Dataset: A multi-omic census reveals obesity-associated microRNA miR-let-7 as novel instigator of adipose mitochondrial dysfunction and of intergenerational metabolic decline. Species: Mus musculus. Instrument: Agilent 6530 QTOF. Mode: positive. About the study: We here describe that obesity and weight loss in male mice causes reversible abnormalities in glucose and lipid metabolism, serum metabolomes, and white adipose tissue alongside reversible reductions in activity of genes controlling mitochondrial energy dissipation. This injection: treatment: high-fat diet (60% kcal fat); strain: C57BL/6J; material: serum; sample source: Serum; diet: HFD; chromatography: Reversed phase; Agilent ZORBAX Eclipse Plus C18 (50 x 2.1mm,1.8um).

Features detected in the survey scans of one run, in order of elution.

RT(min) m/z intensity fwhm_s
3.48 79.055 1.2e3 2
3.49 550.162 3.0e3 2
3.49 385.083 2.4e3 3
3.49 266.013 2.2e3 5
3.49 250.038 1.4e3 4
3.49 378.134 1.2e3 3
3.49 265.153 9.3e2 4
3.50 210.050 2.8e3 4
3.50 572.143 2.0e3 2
3.50 534.190 2.0e3 2
3.50 369.115 1.5e3 2
3.50 407.064 1.2e3 3
3.50 204.043 1.1e3 3
3.50 685.278 1.0e3 1
3.50 247.110 9.3e2 2
3.50 266.010 3.1e3 3
3.50 520.201 1.4e3 3
3.50 594.127 1.1e3 2
3.50 148.075 1.0e3 3
3.50 556.170 6.9e2 3
3.51 98.982 7.6e2 2
3.52 167.010 1.5e3 8
3.52 321.061 9.7e2 3
3.52 139.964 8.5e2 7
3.53 113.965 7.7e2 5
3.53 195.994 1.2e3 41
3.53 159.968 1.0e3 4
3.53 203.117 7.6e2 2
3.54 250.094 3.5e3 2
3.54 151.038 9.8e2 6
3.54 305.088 1.4e3 2
3.54 149.987 1.0e3 5
3.55 98.984 1.3e3 4
3.55 183.987 8.0e2 7
3.55 86.097 7.2e2 18
3.56 172.956 8.8e2 10
3.56 184.988 7.6e2 2
3.56 124.088 7.1e2 8
3.57 417.698 2.2e3 2
3.57 487.739 1.5e3 2
3.57 284.126 1.2e3 1
3.57 866.330 1.1e3 2
3.57 311.072 9.2e2 3
3.57 350.121 9.0e2 4
3.57 856.375 8.1e2 2
3.57 433.671 3.3e3 2
3.57 425.685 2.2e3 2
3.57 418.697 1.7e3 2
3.57 186.076 9.0e2 14
3.57 850.361 7.6e2 2
3.58 834.394 4.2e3 2
3.58 379.053 4.0e3 2
3.58 373.035 2.7e3 2
3.58 117.055 2.1e3 2
3.58 71.050 1.3e3 2
3.58 419.317 1.2e3 8
3.58 99.044 1.2e3 2
3.58 265.080 3.1e3 2
3.58 267.099 1.4e3 2
3.58 241.027 1.1e3 2
3.58 128.067 1.1e3 3
3.58 393.139 1.1e3 2
3.59 237.087 1.7e3 2
3.59 98.983 1.2e3 3
3.59 180.989 7.3e2 1
3.60 172.959 9.6e2 4
3.61 355.077 1.7e3 3
3.61 90.008 9.0e2 11
3.61 307.093 8.2e2 3
3.62 158.962 2.8e3 18
3.62 136.050 2.1e3 9
3.62 142.962 8.4e2 13
3.62 116.071 2.2e3 3
3.62 310.130 1.9e3 7
3.62 201.995 1.4e3 2
3.62 276.004 8.9e2 2
3.63 345.991 8.7e2 3
3.63 402.978 7.8e2 2
3.64 207.985 9.0e2 14
3.64 108.960 9.0e2 3
3.64 151.096 8.4e2 5
3.64 276.180 1.7e3 2
3.64 156.044 1.3e3 6
3.64 224.127 1.2e3 7
3.64 152.024 7.0e2 4
3.65 173.078 2.1e3 7
3.65 268.117 2.0e3 2
3.65 151.034 1.0e3 8
3.65 130.967 7.5e2 16
3.66 226.128 1.7e3 2
3.66 159.002 1.0e3 3
3.66 262.165 9.5e2 2
3.66 149.988 8.6e2 4
3.67 387.710 2.9e3 2
3.67 219.133 2.2e3 3
3.67 324.056 9.6e2 2
3.67 98.985 8.2e2 2
3.67 318.152 3.6e3 2
3.68 407.108 2.3e3 3
3.68 159.968 9.6e2 7
3.68 365.196 9.0e2 2
3.68 72.938 7.1e2 9
3.68 81.938 1.5e3 30
3.68 393.133 1.2e3 2
3.69 136.053 1.5e3 3
3.69 156.042 1.5e3 6
3.69 333.105 1.3e3 1
3.69 130.048 9.7e2 3
3.69 72.080 7.3e2 3
3.70 272.112 3.6e3 3
3.70 221.095 1.4e3 2
3.70 224.130 1.1e3 4
3.70 160.097 2.4e3 2
3.70 246.145 1.1e3 2
3.70 142.089 9.5e2 3
3.70 123.059 8.3e2 5
3.71 392.190 1.3e3 3
3.71 208.132 8.0e2 4
3.72 261.141 1.3e3 1
3.72 60.045 9.9e2 5
3.72 179.125 8.5e2 9
3.72 229.072 8.0e2 2
3.72 116.071 1.2e3 4
3.72 142.959 6.9e2 5
3.73 460.190 1.8e3 2
3.73 230.139 1.6e3 1
3.73 436.198 1.6e3 2
3.73 334.186 1.2e3 4
3.73 260.159 1.1e3 2
3.73 115.084 8.3e2 3
3.73 186.077 7.1e2 6
3.73 68.994 1.1e3 6
3.73 159.002 9.7e2 3
3.73 180.990 8.1e2 3
3.74 318.164 2.9e3 3
3.74 151.035 6.8e2 2
3.74 280.140 3.1e3 2
3.74 130.008 2.7e3 31
3.74 318.166 2.3e3 3
3.74 136.047 1.7e3 2
3.74 359.192 1.5e3 3
3.75 167.012 1.5e3 27
3.75 130.044 1.2e3 3
3.75 318.096 1.1e3 1
3.75 463.753 7.7e2 2
3.75 137.963 7.0e2 6
3.75 178.053 4.2e3 2
3.75 172.957 1.1e3 9
3.75 113.963 7.3e2 18
3.76 216.086 2.2e3 2
3.76 274.127 1.3e3 2
3.76 294.181 7.5e2 2
3.77 133.086 3.4e3 2
3.77 89.060 3.0e3 2
3.77 240.180 1.6e3 2
3.77 279.077 2.2e3 2
3.77 177.113 1.9e3 2
3.78 203.138 2.4e3 2
3.78 150.050 1.1e3 3
3.78 110.012 1.1e3 17
3.78 151.096 1.0e3 3
3.78 423.155 7.6e2 1
3.78 315.062 1.6e3 2
3.78 279.129 1.4e3 2
3.78 258.069 1.2e3 2
3.78 149.986 7.2e2 13
3.79 163.097 3.8e3 2
3.79 713.220 3.2e3 2
3.79 103.040 2.1e3 2
3.79 189.123 2.1e3 1
3.79 263.021 1.7e3 1
3.79 781.134 1.3e3 1
3.79 293.054 1.3e3 2
3.79 477.131 1.0e3 1
3.79 183.987 9.2e2 3
3.79 263.072 8.7e2 2
3.79 484.756 3.8e3 2
3.79 132.102 1.9e3 18
3.79 124.029 1.4e3 2
3.79 132.011 1.1e3 3
3.79 151.033 7.7e2 3
3.80 943.990 1.6e3 35
3.80 619.114 1.2e3 1
3.80 601.302 3.7e3 2
3.80 417.059 2.4e3 2
3.80 269.040 2.1e3 2
3.80 198.107 8.4e2 2
3.81 401.095 3.8e3 2
3.81 451.132 2.6e3 2
3.81 924.015 1.5e3 49
3.81 423.077 1.1e3 2
3.81 362.178 2.8e3 2
3.81 158.964 2.0e3 2
3.81 347.188 1.6e3 1
3.82 340.196 4.3e3 2
3.82 532.260 3.7e3 2
3.82 539.250 2.4e3 2
3.82 355.171 2.1e3 2
3.82 200.140 8.0e2 2
3.82 558.227 7.1e2 2
